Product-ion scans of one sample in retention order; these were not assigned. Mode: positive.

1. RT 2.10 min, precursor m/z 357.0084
mz,intensity
241.0433,7
247.1707,13
295.0150,38
296.0115,7
296.9302,48
309.9775,13
310.9849,100
312.9796,19
337.9779,12
338.9694,55

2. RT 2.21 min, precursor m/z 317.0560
mz,intensity
256.9886,6
259.1021,3
270.2547,6
271.0661,100
285.1827,4
288.1177,4
289.0647,29
298.1599,14
299.0861,91
300.0858,4

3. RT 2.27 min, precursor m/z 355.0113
mz,intensity
292.9599,25
295.0577,29
297.2352,8
308.9555,50
311.1284,15
319.1955,14
323.0914,58
336.1895,32
337.1740,100
338.2133,50

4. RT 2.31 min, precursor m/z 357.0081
mz,intensity
170.1079,14
297.0078,10
299.1678,60
311.1164,12
321.2644,9
324.1963,12
325.1442,9
338.1618,20
339.2011,100
340.1602,96

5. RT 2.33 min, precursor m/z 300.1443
mz,intensity
168.1287,8
240.1701,3
254.2747,9
255.1574,4
256.1750,9
268.2263,6
271.2108,4
281.1951,8
282.1946,90
283.1662,100

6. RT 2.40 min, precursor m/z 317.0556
mz,intensity
256.2764,14
257.0909,79
270.2896,12
271.1819,15
274.1456,15
285.1695,23
289.1305,19
298.0941,41
299.1837,100
300.2649,20

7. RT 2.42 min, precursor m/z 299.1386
mz,intensity
199.0156,6
227.1554,6
238.1830,3
239.1514,4
241.2232,5
253.2365,3
266.0618,10
267.1293,8
281.1865,18
282.1676,100

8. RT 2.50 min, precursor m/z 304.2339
mz,intensity
156.1743,2
212.9448,2
214.1049,100
246.0295,2
271.1403,3
272.2085,26
276.0024,2
286.2502,11
287.1518,11
304.2333,3

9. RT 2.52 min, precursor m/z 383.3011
mz,intensity
247.2872,4
267.2820,4
297.2281,3
301.1575,18
311.1553,4
323.0016,6
325.2195,100
351.2685,5
365.2569,25
366.2113,10

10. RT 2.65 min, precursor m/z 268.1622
mz,intensity
175.0964,1
193.1310,100
194.1155,1
208.1314,2
225.1220,1
236.1254,71
236.1487,2

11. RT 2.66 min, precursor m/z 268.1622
mz,intensity
187.0028,29
193.1569,73
208.1422,3
226.2302,1
236.0687,100
249.2768,1
250.1930,3
251.1207,27

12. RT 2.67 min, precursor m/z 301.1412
mz,intensity
245.0784,2
255.1130,2
269.1356,1
301.1435,100

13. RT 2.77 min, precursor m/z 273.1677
mz,intensity
110.0924,8
185.0847,11
186.1347,62
191.1167,4
201.0527,10
202.0767,4
237.1957,8
245.1006,100
255.1555,36
256.1350,8

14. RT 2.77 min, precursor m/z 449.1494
mz,intensity
128.9535,5
147.1166,2
163.0156,1
260.9926,16
328.8333,1
337.0237,52
393.0864,100
449.1472,24

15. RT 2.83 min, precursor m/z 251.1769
mz,intensity
59.0408,35
86.1036,26
101.0981,6
115.1016,5
117.0752,100
130.0910,43
135.1302,11
175.1131,75
193.1204,18
233.1876,28

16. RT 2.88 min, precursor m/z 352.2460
mz,intensity
194.0937,15
220.1891,15
222.1647,17
224.1037,15
250.2070,9
278.2170,14
316.2860,9
317.2218,9
334.2360,100
335.2669,24

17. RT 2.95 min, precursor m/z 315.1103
mz,intensity
187.1607,13
243.1588,50
255.1019,100
256.1874,14
257.2062,12
283.1306,64
287.0775,10
296.2090,33
297.1459,83
298.1123,10

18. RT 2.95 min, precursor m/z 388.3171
mz,intensity
121.8910,8
128.9537,11
133.0860,20
186.9110,12
216.0972,16
270.1421,12
278.8759,9
294.2373,14
350.2318,21
352.2461,100

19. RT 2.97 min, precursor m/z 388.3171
mz,intensity
294.1700,2
303.0350,2
312.3193,4
330.2446,100
331.1155,2
350.3312,3
352.2378,8
369.2418,3
370.2239,11
371.2531,17

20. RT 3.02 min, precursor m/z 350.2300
mz,intensity
194.1019,39
206.1407,15
218.1844,27
220.1003,38
222.1616,15
224.1300,33
250.1257,70
276.1589,21
332.2377,100
333.2669,24

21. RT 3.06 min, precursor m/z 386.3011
mz,intensity
194.1673,37
250.3170,17
292.2497,13
310.2357,21
328.0920,88
340.2187,12
350.1752,100
367.2583,50
368.3046,96
369.1943,30

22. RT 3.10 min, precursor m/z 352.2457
mz,intensity
194.1174,15
206.1365,10
220.1572,20
236.1404,15
250.1794,25
278.1822,18
292.2246,14
316.2393,10
334.2852,100
335.2558,18

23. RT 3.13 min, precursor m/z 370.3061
mz,intensity
194.1082,34
210.1675,29
243.2485,23
257.2569,21
294.2490,37
312.2626,46
334.3633,68
335.2865,22
352.2283,100
353.2891,55

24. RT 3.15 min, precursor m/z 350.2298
mz,intensity
171.0812,22
194.1136,29
206.1485,24
218.0920,23
220.0866,49
224.0818,52
250.1086,25
276.1832,20
332.2476,100
333.2737,22

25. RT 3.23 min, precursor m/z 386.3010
mz,intensity
131.8795,9
180.1006,11
194.1156,27
303.8098,9
306.8517,20
332.1907,14
341.9985,11
348.2134,26
350.2291,100
368.0506,10

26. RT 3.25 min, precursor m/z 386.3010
mz,intensity
194.0670,18
232.0863,10
246.3088,15
276.2258,21
328.2459,58
348.3051,13
350.2275,100
367.4043,26
368.2875,94
369.1437,19

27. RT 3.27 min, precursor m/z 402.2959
mz,intensity
230.2624,26
344.2827,44
345.1918,21
357.2949,98
365.3922,37
366.2366,52
370.3145,16
383.1581,60
384.3211,100
385.3001,47

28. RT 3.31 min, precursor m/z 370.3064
mz,intensity
194.1523,27
224.1617,16
233.2960,16
243.2354,18
259.2901,18
294.3367,30
306.3337,16
312.1967,47
334.2393,100
352.2388,57

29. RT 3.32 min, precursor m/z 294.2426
mz,intensity
156.1273,4
170.1281,10
184.1133,3
196.1169,3
210.1773,4
224.1803,2
241.2370,5
259.2227,16
276.2760,35
277.2229,100

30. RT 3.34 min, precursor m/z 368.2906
mz,intensity
165.1124,13
166.0838,15
180.0994,17
194.1152,100
210.1100,12
220.1308,17
224.1257,52
254.1362,34
280.1516,12
350.2299,19

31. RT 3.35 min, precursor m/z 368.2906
mz,intensity
166.1026,22
180.0920,14
194.0897,88
210.1923,15
224.0547,100
225.1174,13
254.1452,30
268.1104,66
334.2313,15
350.2231,44

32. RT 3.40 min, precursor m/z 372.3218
mz,intensity
143.9301,15
150.9593,14
165.1041,15
180.0992,18
186.0577,46
230.1131,28
334.2357,100
336.2516,44
354.1477,59
354.2028,34

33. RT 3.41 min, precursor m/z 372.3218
mz,intensity
230.1542,8
254.2004,7
296.2105,100
296.8221,9
314.3013,27
328.3901,10
334.2551,21
336.2331,9
354.2724,38
355.2149,20

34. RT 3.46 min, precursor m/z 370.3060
mz,intensity
194.1098,32
233.2817,13
243.1923,15
268.3233,19
294.2269,46
312.2695,35
334.2379,100
351.2125,14
352.3121,39
353.3211,15

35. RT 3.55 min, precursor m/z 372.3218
mz,intensity
110.1271,8
134.0480,9
186.0599,18
233.0387,9
281.2092,8
316.2262,13
334.2351,100
336.1926,11
336.2483,10
354.2050,31

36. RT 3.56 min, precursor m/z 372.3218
mz,intensity
216.1476,6
260.2713,7
296.2350,72
309.3126,8
314.1847,33
334.2772,100
336.2955,11
354.2212,36
355.2073,30
356.2079,6

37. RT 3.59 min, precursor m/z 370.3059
mz,intensity
109.8433,5
147.1180,10
161.1328,8
180.0996,7
190.9151,5
194.1151,44
210.0798,6
212.0718,5
246.8999,6
334.2355,100

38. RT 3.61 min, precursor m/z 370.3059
mz,intensity
135.0514,7
194.0443,34
224.0181,18
243.2285,9
244.2846,7
294.2329,19
312.3226,11
334.2457,100
352.2385,24
353.1781,9

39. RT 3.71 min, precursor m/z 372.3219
mz,intensity
145.8398,7
186.0578,16
233.1037,9
246.1472,10
258.1169,8
318.2282,9
334.2352,100
336.1950,12
336.2538,23
354.2054,17

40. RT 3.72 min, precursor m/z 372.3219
mz,intensity
258.1973,12
296.1749,31
309.2125,10
314.2720,10
334.2780,100
336.2943,25
344.2800,14
354.1029,61
355.2352,41
356.0235,18

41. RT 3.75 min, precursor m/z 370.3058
mz,intensity
194.0593,24
203.2208,8
224.1664,23
243.2366,9
257.3163,11
294.2084,27
312.1850,17
332.2767,8
334.2481,100
352.2834,31

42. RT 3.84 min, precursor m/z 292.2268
mz,intensity
151.0789,5
170.1070,8
177.1142,8
184.1146,14
194.1336,10
215.2278,5
239.1505,11
257.1726,33
274.2010,45
275.1612,100

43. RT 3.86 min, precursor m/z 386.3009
mz,intensity
172.2111,11
196.0656,9
210.1985,17
242.1322,28
323.2784,17
328.2615,39
350.1585,100
367.2104,25
368.2496,66
369.1901,13

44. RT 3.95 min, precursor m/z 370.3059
mz,intensity
161.1986,6
180.1503,23
210.0201,10
244.2549,7
294.1858,11
312.2694,11
332.2693,15
334.3143,100
352.2410,19
353.3512,7

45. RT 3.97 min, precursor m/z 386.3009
mz,intensity
145.8158,15
183.1732,23
197.7956,14
237.0735,13
298.2507,14
350.2014,100
357.2360,13

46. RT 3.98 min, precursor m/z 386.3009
mz,intensity
260.2145,14
323.2180,21
327.2554,22
328.3233,22
350.2104,100
354.3605,25
367.3061,18
368.2438,78
369.1369,26
386.3011,78

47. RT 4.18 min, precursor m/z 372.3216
mz,intensity
121.9772,11
125.0288,11
186.0576,23
318.2304,20
319.9214,13
334.2350,100
335.2402,19
336.2514,31
350.3064,12
354.2062,14

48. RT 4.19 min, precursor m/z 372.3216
mz,intensity
220.2723,17
296.2718,21
300.1320,17
312.2759,25
327.2037,19
334.3074,93
336.3321,70
354.3273,100
355.2910,43
356.1707,30

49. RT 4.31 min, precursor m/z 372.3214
mz,intensity
110.1458,15
186.0574,40
189.8399,14
195.9928,15
205.0363,15
226.7775,17
276.7641,16
334.2363,100
336.2506,73
369.0269,16

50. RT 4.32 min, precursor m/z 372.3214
mz,intensity
256.1541,31
260.1513,12
300.3299,33
312.0918,16
313.3079,12
334.2959,68
336.3170,92
354.1182,100
355.1796,43
356.2350,16

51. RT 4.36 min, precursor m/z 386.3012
mz,intensity
242.2194,15
310.2654,11
313.2344,11
328.2607,31
329.3447,14
348.3872,18
350.2816,100
367.3960,34
368.2165,85
369.0901,45

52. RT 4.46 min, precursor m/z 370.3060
mz,intensity
161.1064,7
243.2145,6
257.2770,7
287.3526,5
294.1693,20
312.2664,5
313.0990,36
314.1140,100
334.3275,18
352.2703,14

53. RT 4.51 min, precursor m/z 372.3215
mz,intensity
94.9755,49
147.1590,53
169.0711,48
186.0573,70
227.1657,58
228.1684,100
300.2259,61
334.2364,80
336.2549,94
340.3094,47

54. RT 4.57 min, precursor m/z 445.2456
mz,intensity
98.0444,36
160.9369,35
186.9971,37
212.9092,54
360.2473,61
428.3176,100
445.2426,88

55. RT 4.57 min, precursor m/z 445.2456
mz,intensity
233.1183,17
331.3240,12
360.3082,19
387.2486,11
389.1503,17
409.2872,17
410.3367,18
427.4527,100
428.3499,68
429.0836,99

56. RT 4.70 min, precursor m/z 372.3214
mz,intensity
139.0415,15
147.8883,16
186.0592,28
227.1641,67
228.1681,100
245.1745,29
246.1787,31
282.2156,41
300.2267,48
336.2549,28

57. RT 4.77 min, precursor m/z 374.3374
mz,intensity
231.9958,46
246.1331,22
276.2939,76
293.3546,58
294.3225,21
316.0877,28
319.1134,57
336.3325,21
356.2414,100
357.2523,78

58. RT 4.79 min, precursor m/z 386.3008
mz,intensity
293.2173,8
326.1790,9
340.1648,6
341.2535,42
342.2702,6
350.1544,16
351.2072,7
367.3192,33
368.4254,55
369.2027,100

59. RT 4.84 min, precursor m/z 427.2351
mz,intensity
185.1061,72
203.0528,26
269.2256,61
287.1986,26
297.1419,19
315.1830,100
367.2292,25
381.3090,21
409.2421,87
410.3467,49

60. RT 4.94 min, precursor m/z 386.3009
mz,intensity
313.2196,8
314.1853,5
326.3470,5
339.4200,4
341.2401,100
350.2823,21
351.3804,6
367.3646,24
368.3492,52
369.2728,29

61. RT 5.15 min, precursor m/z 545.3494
mz,intensity
256.2283,75
257.2567,52
266.0251,45
296.2632,67
297.3291,99
468.3723,80
486.4244,100
487.3719,68
526.6913,51
527.3444,86

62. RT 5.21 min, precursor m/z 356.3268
mz,intensity
99.0436,100
147.0786,34
183.8345,32
268.1296,46
297.2116,33
318.2419,39
322.2073,40
337.7659,30
338.2082,73
344.2733,33

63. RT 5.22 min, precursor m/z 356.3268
mz,intensity
99.0760,12
216.1198,12
238.2554,16
256.2272,27
297.2936,21
311.3323,11
318.2290,13
322.3003,42
338.2503,100
339.1876,22

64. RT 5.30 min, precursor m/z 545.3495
mz,intensity
256.2435,48
257.2159,56
296.2500,35
297.2924,100
298.1761,33
356.3657,34
485.1801,32
486.4259,57
487.2730,42
527.3459,63

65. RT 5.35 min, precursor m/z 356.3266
mz,intensity
185.9598,20
269.1228,16
294.3394,11
295.2716,12
296.3184,23
310.2881,23
318.3290,32
322.2767,15
338.2247,100
339.1402,41

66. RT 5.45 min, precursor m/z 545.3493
mz,intensity
172.1380,42
256.0992,94
257.1404,88
296.1642,59
297.2218,100
298.1490,27
355.2702,36
356.2993,29
373.2569,39
487.2021,34

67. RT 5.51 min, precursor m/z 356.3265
mz,intensity
230.1505,12
238.1824,10
255.1786,10
296.2732,61
298.2933,19
318.2688,100
320.2412,13
322.2753,17
338.2119,60
339.2568,30

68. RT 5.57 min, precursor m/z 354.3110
mz,intensity
103.1125,8
194.2411,17
237.1189,14
238.1814,19
253.0930,9
267.0807,18
296.2920,47
318.3170,100
336.2411,38
337.1591,18

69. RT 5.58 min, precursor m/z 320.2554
mz,intensity
263.0230,27
264.0432,9
302.2834,1
303.2708,1
320.2519,100

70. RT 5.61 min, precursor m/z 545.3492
mz,intensity
173.1336,25
257.3208,48
266.1199,92
297.2843,55
298.1713,36
371.2853,27
468.4146,34
486.4137,34
487.3377,55
527.3876,100

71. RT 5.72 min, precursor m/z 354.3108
mz,intensity
170.0900,23
183.0379,34
239.0897,29
281.2971,17
284.2402,18
296.3023,75
318.3226,100
335.3657,28
336.2763,35
337.2794,35

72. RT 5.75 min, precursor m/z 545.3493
mz,intensity
242.2122,20
243.2572,24
265.2158,15
266.1856,100
296.2286,36
318.2203,16
446.4368,16
486.4100,28
526.3969,18
528.3602,27

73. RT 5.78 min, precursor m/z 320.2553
mz,intensity
263.0577,100
264.0352,34
302.3238,3
303.2882,2

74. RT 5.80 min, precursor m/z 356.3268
mz,intensity
186.1921,11
255.1360,8
269.1131,7
280.2719,15
296.1634,100
297.2920,20
314.2372,12
318.2764,19
338.2889,18
339.1653,8

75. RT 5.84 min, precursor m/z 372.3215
mz,intensity
85.0279,17
211.1188,11
281.3221,4
312.3674,4
313.2144,100
313.9496,7
326.1827,4
336.2762,5
354.2197,31
355.2222,4

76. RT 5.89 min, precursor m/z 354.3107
mz,intensity
171.8762,43
236.9360,22
267.1460,41
270.1692,27
281.2791,31
296.3608,100
318.2855,51
319.1643,19
336.3231,69
337.3418,22

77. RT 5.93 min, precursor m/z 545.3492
mz,intensity
99.9770,7
148.1602,6
157.9830,6
263.0305,10
266.1362,100
361.2398,7
448.1840,7
528.1854,7

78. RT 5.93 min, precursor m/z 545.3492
mz,intensity
184.1248,5
266.1558,100
318.3154,4
322.3167,4
356.4244,7
374.1841,4
510.5005,5
526.4077,32
527.3712,21
528.4114,4

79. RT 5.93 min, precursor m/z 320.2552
mz,intensity
263.0592,100
264.0393,34

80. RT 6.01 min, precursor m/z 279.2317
mz,intensity
123.0650,9
137.0479,10
149.0235,15
151.0876,9
153.0726,14
205.0387,45
219.1600,12
233.2800,12
243.1887,36
261.1561,100

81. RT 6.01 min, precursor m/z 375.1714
mz,intensity
263.0468,47
319.1093,100
375.1721,60

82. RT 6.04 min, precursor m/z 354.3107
mz,intensity
218.1183,17
224.0789,26
227.9013,21
267.1017,25
296.2481,100
312.3416,19
318.2536,42
321.2823,20
336.3187,72
337.3069,62

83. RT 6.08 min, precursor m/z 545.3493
mz,intensity
258.1569,7
266.1230,100
318.2641,35
320.2364,7
377.2873,11
483.3922,10
484.3354,12
488.1288,8
527.4600,11
545.3472,48

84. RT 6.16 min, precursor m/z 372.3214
mz,intensity
268.2771,8
281.2519,9
316.3086,5
318.2438,7
326.2840,5
334.2205,9
337.3834,7
354.2293,100
355.2756,31
356.1779,26

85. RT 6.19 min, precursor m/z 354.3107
mz,intensity
154.1584,8
171.2136,13
186.1051,7
280.3078,7
296.3651,100
297.1649,9
298.3402,8
318.2436,19
321.2869,12
335.3639,8

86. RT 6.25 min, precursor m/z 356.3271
mz,intensity
279.3300,6
296.1649,10
297.0816,8
298.1902,7
299.1767,20
300.2408,40
320.2880,25
321.3325,6
338.3102,15
339.2499,100

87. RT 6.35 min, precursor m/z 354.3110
mz,intensity
103.0967,31
116.0120,36
171.1905,33
175.2263,19
294.0308,20
295.2314,26
296.2433,45
312.0671,18
336.2646,100
337.3158,69

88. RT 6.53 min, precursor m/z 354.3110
mz,intensity
103.0665,37
175.1937,28
296.2800,46
301.3427,14
308.2282,16
312.1835,29
318.2925,26
335.6790,19
336.3853,100
337.3917,48

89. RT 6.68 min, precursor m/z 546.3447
mz,intensity
104.1068,38
105.1101,9
167.9790,2
184.0733,100
185.0769,29
186.0778,10
258.1097,2
527.3328,11
528.3339,7
546.3431,18

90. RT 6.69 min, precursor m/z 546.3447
mz,intensity
184.0782,23
185.0516,6
186.0898,1
527.3510,100
528.3130,19

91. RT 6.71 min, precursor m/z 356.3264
mz,intensity
184.1118,32
263.1806,17
267.0772,17
284.1231,32
299.1539,21
300.2595,25
322.2953,11
338.3878,100
339.3156,59
347.7596,26

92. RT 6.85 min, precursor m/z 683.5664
mz,intensity
172.1396,30
198.1347,35
256.1686,43
280.2289,67
294.2219,100
296.2221,24
354.2419,37
386.2534,24
607.4833,43
625.3762,84

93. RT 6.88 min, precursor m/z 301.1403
mz,intensity
228.1547,8
240.2537,9
241.0859,6
245.1171,18
265.2583,52
266.2061,9
280.2256,9
282.2899,100
283.2336,80
284.2668,11

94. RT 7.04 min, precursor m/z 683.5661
mz,intensity
172.1600,25
198.1255,42
210.1561,24
256.1802,25
280.2659,49
294.2156,86
296.2489,23
354.3073,30
607.4200,38
625.5189,100

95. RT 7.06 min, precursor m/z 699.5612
mz,intensity
172.1044,12
280.2162,19
292.2074,17
294.2068,18
296.2186,15
354.2594,21
362.2914,12
402.2374,12
623.3679,13
641.4210,100

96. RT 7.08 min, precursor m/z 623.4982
mz,intensity
172.0935,15
226.1449,12
280.2556,17
292.1815,100
296.2199,20
310.2423,24
344.2884,18
565.3147,21
587.4548,12
605.4421,40

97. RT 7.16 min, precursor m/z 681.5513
mz,intensity
172.1077,5
210.1221,4
256.1733,5
280.2430,6
292.2113,40
296.2245,5
310.1984,10
344.1767,6
622.8353,15
623.4959,100

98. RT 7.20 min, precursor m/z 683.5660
mz,intensity
172.1272,16
198.1651,13
210.1583,16
280.2859,24
292.2661,13
294.2223,49
296.2643,18
354.3442,14
607.4490,21
625.4171,100

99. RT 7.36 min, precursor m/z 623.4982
mz,intensity
209.0789,12
210.1642,15
226.1546,10
292.1883,100
296.2800,21
310.1714,32
344.1978,27
587.4615,13
605.5432,46
606.4678,11

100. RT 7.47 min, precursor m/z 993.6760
mz,intensity
478.4562,16
479.3979,17
496.5195,95
497.2956,100
498.2040,16
510.4094,6
511.3900,7
599.5963,26
600.4747,33
601.3907,7

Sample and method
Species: Homo sapiens
Study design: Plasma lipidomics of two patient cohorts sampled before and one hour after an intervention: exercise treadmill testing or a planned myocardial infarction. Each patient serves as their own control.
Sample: material: plasma; extract: modified Folch chloroform/methanol; method: LC-MS positive mode, Orbitrap Velos, CSH column
Dataset: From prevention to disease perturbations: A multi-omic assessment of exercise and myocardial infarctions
